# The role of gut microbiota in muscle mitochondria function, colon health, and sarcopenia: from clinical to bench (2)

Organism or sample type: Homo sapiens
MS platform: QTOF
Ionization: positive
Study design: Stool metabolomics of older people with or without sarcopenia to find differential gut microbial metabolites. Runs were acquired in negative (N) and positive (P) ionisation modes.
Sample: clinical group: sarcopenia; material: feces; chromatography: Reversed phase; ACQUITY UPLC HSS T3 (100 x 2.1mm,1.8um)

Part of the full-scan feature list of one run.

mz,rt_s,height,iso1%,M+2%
247.004,41,2.1e3,-,-
420.967,41,1.7e3,-,-
262.979,41,4.7e3,-,-
344.982,41,3.4e3,19,-
104.993,41,2.7e3,-,-
278.953,42,1.1e4,12,19
360.956,42,8.0e3,11,17
442.958,42,2.0e3,-,-
294.929,42,1.7e3,-,-
600.944,42,1.4e3,-,-
376.930,42,1.2e4,11,22
300.946,42,3.4e3,-,-
284.972,42,2.7e3,-,-
458.932,42,2.7e3,17,27
540.934,42,2.2e3,23,28
556.909,42,1.6e3,-,-
524.960,42,1.6e3,-,-
136.940,43,1.0e4,-,-
392.906,43,2.8e3,-,-
316.920,43,2.6e3,-,-
218.943,43,2.2e3,-,-
138.939,43,1.3e3,-,-
112.896,45,1.8e3,-,-
376.930,47,4.8e3,18,27
392.906,47,3.0e3,-,-
136.940,48,3.4e3,-,-
203.087,48,1.6e4,6,6
104.108,49,8.7e4,4,-
235.202,49,2.0e4,8,-
170.058,49,3.9e4,4,5
301.153,49,1.1e4,-,-
182.058,49,1.0e4,-,-
154.084,49,7.7e3,-,-
146.154,49,7.5e3,8,-
285.178,49,5.0e3,-,-
198.089,49,4.6e3,-,-
313.152,49,4.3e3,-,-
187.113,49,3.7e3,-,-
247.201,49,3.0e3,-,-
265.111,49,2.9e3,17,-
124.024,49,2.6e3,-,-
182.115,49,2.3e3,-,-
186.053,49,1.6e3,-,-
179.147,50,6.6e3,8,-
297.178,50,3.4e3,-,-
166.084,50,2.7e3,-,-
122.072,50,2.2e3,-,-
263.207,50,2.1e3,-,-
363.068,50,1.7e3,-,-
165.131,50,2.4e4,5,-
146.117,50,1.8e4,6,-
72.081,50,1.7e4,-,-
132.102,50,1.5e4,6,-
118.086,50,1.1e4,4,-
291.228,50,7.5e3,14,-
144.102,50,5.4e3,-,-
188.176,50,4.5e3,12,-
303.227,50,2.5e3,-,-
145.134,50,2.4e3,-,-
141.066,50,1.9e3,-,-
287.244,50,1.5e3,-,-
116.071,50,1.4e3,-,-
160.134,51,5.0e5,6,-
230.187,51,9.8e4,7,-
101.060,51,5.7e3,-,-
130.087,51,2.9e3,-,-
86.097,51,2.8e3,-,-
100.076,51,2.7e3,-,-
55.054,51,1.4e3,-,-
439.120,51,2.3e3,-,-
268.142,52,3.8e3,-,-
252.168,52,2.1e3,-,-
146.165,53,2.2e4,7,-
129.139,53,3.4e3,-,-
130.012,53,2.3e3,-,-
112.112,53,1.4e3,-,-
239.026,54,1.1e5,13,16
397.015,54,2.3e4,17,16
381.037,54,2.2e4,25,30
303.024,54,7.2e3,33,27
240.987,54,5.5e3,-,-
145.988,54,3.6e3,15,14
401.003,54,3.2e3,26,22
333.017,54,1.9e3,-,-
116.977,54,1.7e3,-,-
385.029,54,1.6e3,34,30
255.004,54,1.8e5,4,5
161.012,54,3.4e4,13,13
319.001,54,1.9e4,16,15
334.979,54,1.9e4,7,4
412.992,54,1.1e4,9,9
256.964,54,8.5e3,-,-
416.980,54,2.3e3,15,22
84.081,54,2.3e3,-,-
90.507,54,2.3e3,-,-
476.989,54,2.2e3,25,-
338.967,54,2.0e3,-,-
176.990,55,1.4e5,3,2
188.176,55,4.3e4,7,-
98.976,55,2.8e4,2,-
210.158,55,2.2e3,-,-
131.129,55,2.2e3,-,-
156.149,55,2.1e3,-,-
322.990,55,1.7e3,21,25
145.170,55,1.6e3,-,-
202.191,55,7.2e3,10,-
258.994,55,5.9e3,7,7
223.096,55,3.3e3,-,-
171.149,55,3.0e3,-,-
180.981,55,2.9e3,-,-
82.997,55,2.0e3,-,-
309.225,55,2.0e3,-,-
287.244,56,5.8e3,18,-
101.004,56,4.8e3,-,-
91.005,56,3.3e3,-,-
243.017,56,2.1e3,-,-
74.983,56,1.7e3,-,-
207.122,56,1.7e3,-,-
83.493,56,1.3e3,-,-
51.477,56,1.3e3,-,-
129.514,56,2.0e3,-,-
81.991,56,1.4e3,-,-
97.995,57,2.1e4,-,-
90.007,57,1.4e4,-,-
129.013,57,8.0e3,-,-
137.002,57,6.1e3,-,-
82.495,57,5.9e3,-,-
98.993,57,1.9e3,-,-
242.000,57,1.5e3,-,-
72.081,57,2.9e4,4,-
58.988,57,6.6e3,-,-
90.483,57,6.2e3,-,-
121.501,57,4.5e3,-,-
257.977,57,3.2e3,-,-
100.076,57,2.3e3,-,-
179.964,57,1.4e3,-,-
246.181,58,1.7e3,-,-
146.117,58,2.7e3,-,-
118.086,58,2.0e3,-,-
216.207,58,1.7e3,-,-
130.108,59,3.6e3,-,-
132.102,59,5.5e3,-,-
154.097,59,4.5e3,7,-
95.061,59,2.0e3,-,-
160.134,60,3.1e5,5,-
265.112,60,9.4e4,8,2
122.072,60,7.7e4,4,-
251.975,60,8.0e3,8,4
101.060,60,4.5e3,-,-
141.066,60,3.4e3,-,-
123.055,60,2.5e3,-,-
105.982,60,1.3e3,-,-
79.022,60,3.9e5,1,3
144.048,60,1.8e4,6,3
146.154,60,1.7e4,7,-
192.962,60,3.7e3,-,-
81.045,60,3.5e3,-,-
123.092,61,1.5e3,-,-
179.147,61,1.7e4,8,-
132.113,61,3.9e3,-,-
63.999,61,2.9e3,-,-
86.097,62,3.9e4,4,-
145.134,62,1.2e4,-,-
128.107,62,1.9e3,-,-
195.113,62,1.7e3,-,-
149.107,62,1.3e3,-,-
491.246,64,2.0e3,-,-
139.050,65,2.4e3,-,-
107.049,65,1.7e3,-,-
187.144,65,1.6e3,-,-
168.113,65,6.4e3,8,-
230.187,66,3.1e5,7,-
100.076,66,5.4e3,-,-
189.124,67,2.3e3,-,-
118.086,67,1.6e3,-,-
150.058,67,9.0e3,6,14
226.144,67,7.2e3,-,-
219.134,67,5.3e3,11,-
133.032,67,3.5e3,-,-
104.053,67,3.0e3,-,-
175.108,67,2.2e3,-,-
146.117,67,2.2e3,-,-
155.082,67,1.4e3,-,-
137.046,68,2.0e4,5,-
182.081,68,1.9e4,8,-
124.039,68,1.3e4,-,-
241.155,68,4.1e3,13,-
204.134,68,3.8e3,12,-
231.145,68,3.3e3,-,-
70.065,68,3.0e3,-,-
123.044,68,2.8e3,-,-
227.140,68,2.6e3,-,-
233.149,68,2.6e3,-,-
112.050,68,2.6e3,-,-
226.108,68,2.1e3,-,-
332.181,68,1.8e3,-,-
203.139,68,1.8e3,-,-
116.070,68,1.7e3,-,-
245.150,68,1.5e3,-,-
212.139,68,1.5e3,-,-
119.050,68,1.3e3,-,-
265.112,68,2.2e4,11,-
122.072,68,1.8e4,7,-
136.076,68,7.7e3,10,-
165.054,68,7.2e3,10,-
145.134,68,5.7e3,-,-
144.048,68,4.5e3,-,-
235.119,68,2.0e3,-,-
159.028,68,1.7e3,-,-
288.198,68,1.4e3,-,-
423.146,68,1.3e3,-,-
162.058,69,1.5e4,7,3
69.070,69,5.0e3,-,-
258.181,69,2.4e3,-,-
116.053,69,1.6e3,-,-
342.155,69,1.5e3,24,-
215.102,69,2.6e3,-,-
186.124,69,1.3e3,-,-
153.035,70,1.7e4,6,-
125.040,70,6.7e3,-,-
97.045,70,2.9e3,-,-
247.129,70,2.9e3,-,-
170.061,70,2.5e3,-,-
229.118,70,1.8e3,-,-
144.102,71,7.8e3,8,-
98.097,71,2.1e3,-,-
159.150,72,5.3e4,7,-
305.055,72,1.7e3,-,-
86.097,72,2.8e5,3,-
132.102,72,2.3e5,3,-
230.070,72,7.7e3,10,-
142.123,72,3.7e3,-,-
301.143,72,2.9e3,-,-
226.155,73,1.6e4,10,-
209.128,73,2.1e3,-,-
228.160,74,1.8e4,-,-
202.144,74,9.6e3,-,-
229.156,74,7.2e3,11,-
142.098,75,2.3e4,5,-
166.073,75,3.8e4,5,-
240.087,75,2.3e3,18,-
217.155,76,3.1e3,-,-
165.131,76,4.7e3,-,-
270.133,77,1.6e3,-,-
189.043,77,7.1e3,-,-
200.092,77,2.7e3,-,-
410.178,77,1.3e3,24,-
137.046,78,2.2e4,5,-
291.070,78,3.3e3,13,-
307.044,78,2.0e3,-,-
269.087,78,2.0e3,15,-
121.065,78,5.2e3,-,-
152.057,79,3.5e3,-,-
203.140,79,2.6e3,-,-
284.098,79,1.9e3,-,-
244.202,80,2.3e4,10,-
185.092,80,1.7e3,-,-
189.124,81,1.3e3,-,-
182.079,81,2.4e3,-,-
230.102,81,2.0e3,-,-
160.097,82,6.0e3,10,-
142.087,82,1.8e3,-,-
280.155,83,1.4e3,22,-
227.150,83,1.3e3,-,-
151.061,84,3.8e3,-,-
153.066,85,7.0e3,-,-
217.155,86,1.6e4,8,-
86.061,86,2.3e3,-,-
137.046,86,2.4e4,5,-
275.075,86,1.5e3,-,-
140.082,88,4.4e3,9,-
182.068,89,1.6e3,-,-
434.189,89,7.4e4,13,5
152.057,90,1.1e4,-,-
228.160,90,1.1e4,13,-
182.129,90,2.6e3,-,-
107.049,92,2.0e4,7,-
77.039,92,1.6e3,-,-
190.945,92,2.4e3,-,-
124.024,93,3.2e3,-,-
82.998,93,1.6e3,-,-
184.060,94,2.2e3,-,-
178.126,95,8.7e3,9,5
245.161,95,8.3e3,11,-
187.064,95,1.3e3,-,-
172.977,97,2.0e3,-,-
180.102,97,4.4e3,11,-
140.002,98,6.8e3,5,-
214.987,98,3.3e3,-,-
98.976,99,6.0e4,2,1
158.997,99,4.3e3,-,-
91.055,99,1.7e3,-,-
155.974,100,5.7e3,-,-
260.160,100,3.5e3,14,-
72.938,100,4.1e3,-,-
246.145,100,2.5e3,14,-
272.185,101,2.0e3,20,-
114.948,101,9.2e3,4,-
131.950,101,1.7e3,-,-
268.104,102,4.9e4,7,1
173.961,102,1.3e4,-,-
136.062,102,8.5e3,-,-
150.055,102,4.2e3,-,-
203.139,102,6.5e3,-,-
189.124,103,5.8e3,7,-
219.134,103,3.5e3,12,-
232.003,103,1.7e3,-,-
143.118,103,1.7e3,-,-
233.149,104,1.2e4,10,-
203.059,104,2.0e3,-,-
157.018,105,3.9e3,-,-
151.061,105,1.5e3,-,-
250.094,106,1.7e3,-,-
173.165,107,8.9e3,8,-
252.109,107,6.9e3,10,-
215.139,107,2.2e3,-,-
481.188,107,1.7e3,23,-
267.029,108,1.4e3,-,-
175.008,108,1.3e3,-,-
120.081,108,2.9e5,5,-
166.087,108,2.3e5,5,-
103.055,108,2.3e4,6,-
131.049,108,8.5e3,8,-
264.054,108,6.0e3,11,-
77.039,108,5.9e3,7,-
107.049,108,5.1e3,9,-
149.060,108,3.1e3,-,-
79.055,108,2.6e3,-,-
91.055,108,2.3e3,-,-
204.033,108,2.0e3,-,-
93.070,108,1.8e3,-,-
369.111,108,1.6e3,-,-
339.039,108,1.5e3,-,-
285.145,110,4.9e3,13,-
258.218,111,2.4e3,16,-
272.186,111,1.0e4,13,-
189.124,111,8.5e3,8,-
167.056,111,1.7e3,-,-
127.050,112,7.3e3,-,-
132.102,112,4.3e3,-,-
228.159,112,2.0e3,-,-
261.145,113,5.4e3,16,-
203.139,113,7.2e3,10,-
243.134,113,4.0e3,12,-
231.084,113,1.9e3,-,-
167.046,114,1.4e3,-,-
281.149,114,1.7e3,-,-
229.155,115,3.6e3,-,-
238.119,115,1.4e3,-,-
237.123,117,1.5e3,-,-
100.076,117,6.3e4,4,-
122.057,117,1.9e3,-,-
198.044,117,1.3e3,-,-
242.113,118,1.9e3,-,-
282.192,118,1.8e3,-,-
247.129,119,3.0e3,12,-
194.103,119,1.4e3,-,-
231.171,120,2.3e4,10,-
86.097,120,4.7e3,-,-
279.134,120,3.4e3,20,-
448.203,121,1.4e3,-,-
156.113,121,1.3e3,-,-
217.104,121,4.0e3,8,-
195.122,121,2.2e3,-,-
182.079,121,2.1e3,-,-
253.153,121,1.4e3,-,-
160.097,121,1.3e3,-,-
281.108,121,1.3e3,-,-
261.144,122,2.3e3,18,-
277.191,122,2.0e3,-,-
243.134,122,1.8e3,-,-
146.117,123,2.0e3,-,-
220.118,123,3.9e4,7,1
242.100,123,1.7e4,8,-
258.067,123,1.8e3,-,-
202.107,123,1.7e3,-,-
354.152,125,1.5e3,-,-
457.131,125,3.8e3,25,-
452.176,126,2.7e3,18,-
247.129,127,3.5e3,12,-
293.063,128,4.3e3,14,-
271.081,128,6.2e3,10,-
341.206,128,2.1e3,-,-
152.071,129,3.8e3,-,-
107.049,129,1.5e3,-,-
245.186,130,4.5e3,12,-
231.171,130,5.4e4,8,1
253.152,130,2.6e3,13,-
72.081,131,3.8e3,-,-
192.142,131,2.4e3,-,-
223.106,131,1.3e3,-,-
173.165,131,4.3e3,-,-
284.196,132,1.9e3,-,-
111.044,133,3.4e3,-,-
196.144,133,2.2e3,-,-
225.073,133,1.3e3,-,-
255.134,133,1.5e3,-,-
237.124,134,3.7e3,15,-
229.154,134,1.4e4,9,-
185.129,135,3.3e3,13,-
